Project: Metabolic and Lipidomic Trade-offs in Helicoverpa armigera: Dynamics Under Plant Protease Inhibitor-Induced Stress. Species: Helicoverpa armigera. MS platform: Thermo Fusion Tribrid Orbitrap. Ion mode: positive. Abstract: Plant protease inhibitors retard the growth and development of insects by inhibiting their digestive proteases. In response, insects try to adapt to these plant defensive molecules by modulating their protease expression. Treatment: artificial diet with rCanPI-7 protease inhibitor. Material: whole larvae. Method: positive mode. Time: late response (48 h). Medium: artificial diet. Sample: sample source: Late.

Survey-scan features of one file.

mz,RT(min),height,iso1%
521.380,4.29,2.1e5,64
499.869,4.29,2.0e5,64
659.441,4.29,1.2e5,-
644.490,4.29,9.1e4,-
637.929,4.29,9.0e4,-
502.335,4.32,8.5e5,-
485.335,4.32,2.2e5,-
804.527,4.32,1.5e5,-
604.380,4.32,1.4e5,-
338.275,4.32,1.3e5,-
541.330,4.32,1.3e5,-
424.373,4.32,1.0e5,-
836.598,4.32,1.0e5,-
374.300,4.32,1.0e5,-
681.453,4.32,9.4e4,-
285.183,4.32,8.0e4,-
485.206,4.32,7.5e4,-
862.547,4.35,6.8e5,-
544.323,4.35,6.8e5,44
1000.608,4.35,2.5e5,68
439.233,4.35,2.1e5,-
844.528,4.35,6.8e4,-
575.208,4.35,6.6e4,-
499.303,4.38,9.2e5,40
355.282,4.38,4.0e5,23
337.271,4.38,2.7e5,-
507.221,4.38,1.8e5,-
637.428,4.38,1.6e5,-
358.376,4.38,1.5e5,-
507.240,4.38,1.2e5,-
782.513,4.38,1.1e5,153
593.402,4.38,1.1e5,-
980.703,4.38,1.0e5,-
928.614,4.38,7.8e4,-
295.261,4.38,7.8e4,-
532.333,4.38,7.4e4,-
499.370,4.41,4.1e5,31
466.371,4.41,3.8e5,31
521.284,4.41,2.9e5,-
263.235,4.41,2.7e5,-
528.292,4.41,1.3e5,-
380.347,4.41,1.3e5,-
464.311,4.41,1.1e5,-
477.356,4.44,6.3e5,66
864.627,4.44,5.9e5,60
544.359,4.44,5.1e5,-
936.677,4.44,2.3e5,64
344.314,4.44,1.7e5,-
443.332,4.44,1.6e5,-
537.257,4.44,8.4e4,-
483.342,4.44,7.5e4,-
1005.563,4.44,6.9e4,-
438.376,4.47,1.2e6,29
455.342,4.47,1.0e6,49
892.570,4.47,2.3e5,52
760.500,4.47,1.8e5,95
408.290,4.47,1.6e5,33
421.350,4.47,1.3e5,-
623.345,4.47,1.1e5,-
358.382,4.47,8.8e4,-
401.338,4.47,8.2e4,-
892.651,4.50,5.7e5,48
422.345,4.50,1.9e5,-
498.413,4.50,1.5e5,-
576.259,4.50,8.4e4,-
485.271,4.53,5.2e5,-
738.488,4.53,3.0e5,65
1065.584,4.53,1.7e5,63
555.349,4.53,9.0e4,-
502.347,4.53,8.6e4,-
861.543,4.56,1.0e6,-
394.350,4.56,3.4e5,20
377.324,4.56,2.3e5,26
863.550,4.56,2.0e5,22
255.230,4.56,6.8e4,-
377.264,4.59,1.3e6,26
433.329,4.59,5.6e5,47
393.237,4.59,1.6e5,-
326.707,4.59,1.5e5,-
571.388,4.59,1.2e5,80
361.292,4.59,7.6e4,-
848.625,4.62,1.3e6,48
746.479,4.62,1.2e6,43
716.475,4.62,3.1e5,83
695.465,4.62,1.2e5,-
559.323,4.62,1.2e5,35
1060.629,4.62,8.9e4,-
751.435,4.65,7.8e5,48
694.462,4.65,3.5e5,79
481.363,4.65,2.2e5,34
505.252,4.65,2.1e5,32
427.300,4.65,1.7e5,-
423.359,4.65,1.4e5,-
767.409,4.65,1.2e5,57
372.308,4.65,1.2e5,-
765.529,4.65,7.6e4,-
809.555,4.65,6.8e4,-
279.230,4.68,1.5e6,18
293.245,4.68,9.6e5,19
581.305,4.68,5.1e5,35
